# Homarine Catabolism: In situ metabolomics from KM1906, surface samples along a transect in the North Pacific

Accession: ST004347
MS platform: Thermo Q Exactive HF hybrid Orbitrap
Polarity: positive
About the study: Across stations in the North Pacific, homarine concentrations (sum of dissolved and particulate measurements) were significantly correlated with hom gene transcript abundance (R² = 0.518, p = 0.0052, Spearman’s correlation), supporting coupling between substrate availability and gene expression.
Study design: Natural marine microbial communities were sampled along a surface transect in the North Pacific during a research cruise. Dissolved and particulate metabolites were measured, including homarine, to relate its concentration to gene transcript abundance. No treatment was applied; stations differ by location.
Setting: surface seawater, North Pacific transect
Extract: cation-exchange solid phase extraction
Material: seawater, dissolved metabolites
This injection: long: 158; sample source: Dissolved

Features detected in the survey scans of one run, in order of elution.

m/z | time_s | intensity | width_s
384.146 | 367 | 1.7e4 | 17
105.070 | 367 | 1.5e4 | 12
230.085 | 367 | 1.4e4 | 18
288.113 | 368 | 1.6e4 | 45
115.076 | 368 | 1.5e4 | 14
230.175 | 369 | 1.8e4 | 71
312.041 | 370 | 5.7e4 | 269
151.112 | 370 | 2.1e4 | 91
181.015 | 370 | 1.6e4 | 19
216.033 | 371 | 2.0e4 | 29
163.050 | 371 | 6.7e4 | 39
318.301 | 371 | 1.5e4 | 34
140.082 | 371 | 1.4e4 | 7
140.959 | 372 | 5.0e4 | 26
126.055 | 372 | 2.8e4 | 8
358.234 | 372 | 1.8e4 | 35
202.144 | 372 | 1.6e4 | 27
189.066 | 372 | 1.6e4 | 38
194.998 | 372 | 1.4e4 | 40
304.176 | 372 | 1.4e4 | 32
425.268 | 373 | 1.8e4 | 18
128.144 | 373 | 1.4e4 | 26
287.952 | 377 | 4.0e4 | 32
153.077 | 377 | 1.8e4 | 59
227.300 | 377 | 1.7e4 | 16
115.076 | 377 | 1.6e4 | 18
432.239 | 377 | 1.6e4 | 48
230.065 | 378 | 1.6e4 | 7
428.276 | 378 | 1.5e4 | 26
359.205 | 378 | 1.5e4 | 29
709.516 | 378 | 1.4e4 | 15
213.114 | 379 | 1.6e4 | 5
200.128 | 379 | 1.5e4 | 26
276.157 | 379 | 1.4e4 | 7
338.057 | 380 | 1.7e4 | 41
141.114 | 381 | 7.0e4 | 16
199.049 | 381 | 1.6e4 | 55
184.108 | 382 | 1.4e4 | 10
240.143 | 383 | 6.3e4 | 206
332.186 | 383 | 2.7e4 | 138
143.107 | 383 | 1.7e4 | 58
185.154 | 383 | 1.4e4 | 36
262.238 | 384 | 1.8e4 | 52
258.279 | 384 | 1.7e4 | 32
438.379 | 384 | 1.7e4 | 6
193.002 | 385 | 3.6e4 | 128
101.060 | 385 | 1.8e4 | 72
371.327 | 385 | 1.8e4 | 67
125.096 | 385 | 1.8e4 | 57
340.349 | 386 | 2.6e4 | 9
227.297 | 386 | 1.6e4 | 37
227.212 | 386 | 1.5e4 | 51
478.866 | 386 | 2.5e4 | 36
128.071 | 386 | 1.7e4 | 18
100.040 | 386 | 1.6e4 | 6
225.033 | 387 | 3.4e4 | 23
156.102 | 387 | 1.6e4 | 57
126.055 | 388 | 3.2e4 | 16
105.070 | 388 | 1.7e4 | 20
158.093 | 388 | 1.6e4 | 32
322.911 | 388 | 1.6e4 | 46
334.311 | 388 | 1.5e4 | 41
106.066 | 388 | 1.5e4 | 25
230.085 | 388 | 1.4e4 | 33
400.888 | 389 | 6.8e4 | 80
78.956 | 389 | 1.9e4 | 14
300.885 | 389 | 1.6e4 | 38
288.254 | 389 | 1.5e4 | 21
447.348 | 389 | 1.5e4 | 39
315.301 | 390 | 4.6e4 | 52
319.055 | 390 | 1.7e4 | 39
213.114 | 390 | 1.6e4 | 13
261.121 | 391 | 6.8e4 | 222
230.248 | 391 | 5.6e4 | 255
142.080 | 392 | 3.7e4 | 13
144.928 | 392 | 3.0e4 | 68
168.946 | 392 | 2.3e4 | 29
552.872 | 392 | 1.7e4 | 30
243.055 | 392 | 1.7e4 | 56
240.919 | 392 | 1.6e4 | 38
130.065 | 392 | 1.6e4 | 38
90.111 | 392 | 1.4e4 | 23
230.065 | 392 | 1.4e4 | 20
256.059 | 393 | 1.8e4 | 61
141.066 | 393 | 1.4e4 | 46
137.046 | 394 | 5.1e4 | 32
214.984 | 394 | 1.7e4 | 71
180.982 | 394 | 1.4e4 | 17
366.374 | 395 | 1.7e4 | 32
117.066 | 395 | 1.5e4 | 29
234.918 | 396 | 1.7e4 | 8
213.160 | 397 | 2.4e4 | 52
181.015 | 397 | 1.7e4 | 26
128.144 | 397 | 1.5e4 | 11
174.185 | 397 | 1.5e4 | 21
160.097 | 397 | 1.5e4 | 38
428.276 | 398 | 1.5e4 | 4
248.164 | 399 | 3.4e4 | 38
150.128 | 399 | 1.6e4 | 43
117.139 | 399 | 1.6e4 | 19
239.128 | 399 | 1.6e4 | 10
202.217 | 399 | 1.5e4 | 27
71.050 | 400 | 1.5e4 | 8
166.117 | 400 | 1.4e4 | 30
194.998 | 401 | 1.7e4 | 29
216.160 | 402 | 1.6e4 | 35
228.123 | 402 | 1.5e4 | 35
246.243 | 402 | 1.7e4 | 87
82.066 | 402 | 1.4e4 | 11
416.374 | 405 | 1.9e4 | 32
492.049 | 406 | 3.2e4 | 18
226.211 | 406 | 2.1e4 | 65
180.102 | 406 | 1.7e4 | 73
164.971 | 406 | 1.6e4 | 25
144.102 | 407 | 4.9e4 | 25
157.170 | 407 | 1.6e4 | 65
269.057 | 408 | 7.5e4 | 26
261.955 | 408 | 2.2e4 | 24
166.087 | 408 | 1.5e4 | 14
457.069 | 409 | 4.7e4 | 29
469.939 | 409 | 1.7e4 | 56
202.017 | 409 | 1.4e4 | 12
330.264 | 410 | 1.9e4 | 65
142.080 | 411 | 4.3e4 | 9
154.086 | 411 | 2.4e4 | 31
127.112 | 411 | 1.4e4 | 11
288.011 | 412 | 2.4e4 | 33
285.974 | 413 | 4.5e4 | 30
262.144 | 413 | 2.1e4 | 20
351.945 | 413 | 1.9e4 | 25
114.055 | 413 | 1.9e4 | 37
129.103 | 413 | 1.6e4 | 21
141.984 | 413 | 1.6e4 | 52
202.144 | 413 | 1.5e4 | 23
130.123 | 413 | 1.4e4 | 9
468.973 | 414 | 6.1e4 | 21
312.230 | 414 | 1.8e4 | 17
265.025 | 414 | 1.4e4 | 15
162.113 | 415 | 3.5e4 | 20
446.991 | 415 | 3.1e4 | 23
523.921 | 415 | 2.2e4 | 21
601.898 | 415 | 1.9e4 | 20
337.330 | 416 | 3.2e4 | 6
304.249 | 416 | 2.6e4 | 21
330.959 | 416 | 2.0e4 | 26
302.306 | 416 | 1.8e4 | 22
292.133 | 416 | 1.4e4 | 17
180.982 | 416 | 1.8e4 | 17
241.004 | 417 | 1.5e4 | 12
244.118 | 419 | 1.9e4 | 31
154.050 | 419 | 1.7e4 | 15
126.092 | 419 | 1.6e4 | 73
136.076 | 419 | 1.5e4 | 6
72.045 | 419 | 1.5e4 | 8
125.082 | 420 | 2.3e4 | 19
106.066 | 420 | 2.1e4 | 18
146.081 | 420 | 2.0e4 | 12
149.117 | 420 | 1.9e4 | 80
399.347 | 420 | 1.8e4 | 7
275.176 | 420 | 1.5e4 | 39
189.149 | 421 | 1.6e4 | 7
216.123 | 421 | 1.5e4 | 24
121.029 | 421 | 1.5e4 | 6
233.090 | 422 | 4.2e4 | 17
179.064 | 422 | 1.9e4 | 25
144.077 | 422 | 1.6e4 | 5
456.884 | 423 | 1.4e4 | 19
97.065 | 424 | 2.0e4 | 74
115.087 | 424 | 1.5e4 | 10
102.067 | 424 | 1.4e4 | 8
227.297 | 425 | 1.7e4 | 10
88.022 | 425 | 1.7e4 | 11
98.091 | 425 | 1.7e4 | 15
141.984 | 425 | 1.6e4 | 14
95.019 | 425 | 1.5e4 | 49
196.081 | 425 | 1.5e4 | 24
147.081 | 426 | 2.8e4 | 9
105.034 | 426 | 2.0e4 | 40
148.040 | 426 | 1.8e4 | 60
286.213 | 426 | 1.8e4 | 9
340.349 | 426 | 1.5e4 | 20
120.081 | 426 | 1.5e4 | 15
184.038 | 426 | 1.5e4 | 7
116.052 | 427 | 6.8e4 | 20
219.048 | 427 | 2.9e4 | 21
209.013 | 427 | 2.1e4 | 119
126.066 | 427 | 2.0e4 | 39
188.032 | 427 | 1.8e4 | 6
438.380 | 427 | 1.6e4 | 17
180.045 | 427 | 1.4e4 | 42
77.039 | 428 | 3.4e4 | 16
243.055 | 428 | 2.0e4 | 29
140.082 | 428 | 1.8e4 | 7
242.223 | 428 | 1.8e4 | 27
189.066 | 428 | 2.7e4 | 17
123.056 | 428 | 2.4e4 | 23
160.023 | 428 | 2.1e4 | 33
251.223 | 428 | 2.1e4 | 49
101.060 | 428 | 1.8e4 | 6
136.062 | 428 | 1.6e4 | 35
